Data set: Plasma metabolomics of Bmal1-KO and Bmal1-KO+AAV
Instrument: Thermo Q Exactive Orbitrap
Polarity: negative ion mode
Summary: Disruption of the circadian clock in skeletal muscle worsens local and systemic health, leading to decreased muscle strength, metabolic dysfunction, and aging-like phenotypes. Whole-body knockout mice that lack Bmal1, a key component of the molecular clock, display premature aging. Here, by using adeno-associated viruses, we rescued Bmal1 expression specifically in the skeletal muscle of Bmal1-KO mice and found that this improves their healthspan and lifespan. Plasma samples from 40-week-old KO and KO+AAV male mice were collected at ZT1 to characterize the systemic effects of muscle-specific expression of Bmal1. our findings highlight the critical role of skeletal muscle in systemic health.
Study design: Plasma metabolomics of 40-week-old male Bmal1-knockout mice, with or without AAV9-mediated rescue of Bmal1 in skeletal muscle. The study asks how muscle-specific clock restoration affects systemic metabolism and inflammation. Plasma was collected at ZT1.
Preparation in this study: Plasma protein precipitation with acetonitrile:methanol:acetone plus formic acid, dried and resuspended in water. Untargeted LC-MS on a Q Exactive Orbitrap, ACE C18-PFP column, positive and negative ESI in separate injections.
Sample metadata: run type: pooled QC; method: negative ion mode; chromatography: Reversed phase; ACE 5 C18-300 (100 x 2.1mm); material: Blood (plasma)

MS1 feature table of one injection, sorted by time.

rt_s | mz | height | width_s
468 | 674.236 | 1.0e5 | 3
468 | 893.372 | 9.2e4 | 3
468 | 201.076 | 9.1e4 | 4
468 | 106.041 | 6.8e4 | 18
468 | 530.181 | 6.7e4 | 3
468 | 72.992 | 6.0e4 | 7
468 | 237.117 | 5.4e4 | 1
468 | 273.083 | 1.7e5 | 4
468 | 690.282 | 1.1e5 | 3
468 | 642.288 | 9.5e4 | 3
468 | 323.180 | 8.3e4 | 3
468 | 173.045 | 6.1e4 | 2
468 | 173.009 | 3.4e4 | 3
468 | 199.007 | 2.3e4 | 2
468 | 133.051 | 2.1e4 | 2
468 | 888.354 | 2.1e4 | 2
468 | 116.928 | 1.4e5 | 3
468 | 187.061 | 1.3e5 | 3
468 | 851.383 | 1.2e5 | 3
468 | 290.144 | 7.0e4 | 3
468 | 169.014 | 3.4e4 | 2
468 | 482.188 | 3.1e4 | 2
468 | 70.795 | 3.0e4 | 2
468 | 238.090 | 1.5e5 | 3
468 | 232.117 | 7.5e4 | 1
468 | 215.091 | 6.8e4 | 4
468 | 663.274 | 6.2e4 | 2
469 | 529.178 | 1.7e5 | 3
469 | 222.097 | 1.6e5 | 2
469 | 165.019 | 1.2e5 | 3
469 | 661.263 | 1.1e5 | 2
469 | 339.075 | 1.0e5 | 2
469 | 96.969 | 1.0e5 | 38
469 | 111.009 | 7.5e4 | 2
469 | 236.074 | 5.5e4 | 2
469 | 880.339 | 3.5e4 | 1
469 | 409.184 | 3.1e4 | 1
469 | 715.238 | 2.7e4 | 1
469 | 157.051 | 9.3e4 | 4
469 | 92.007 | 9.2e4 | 19
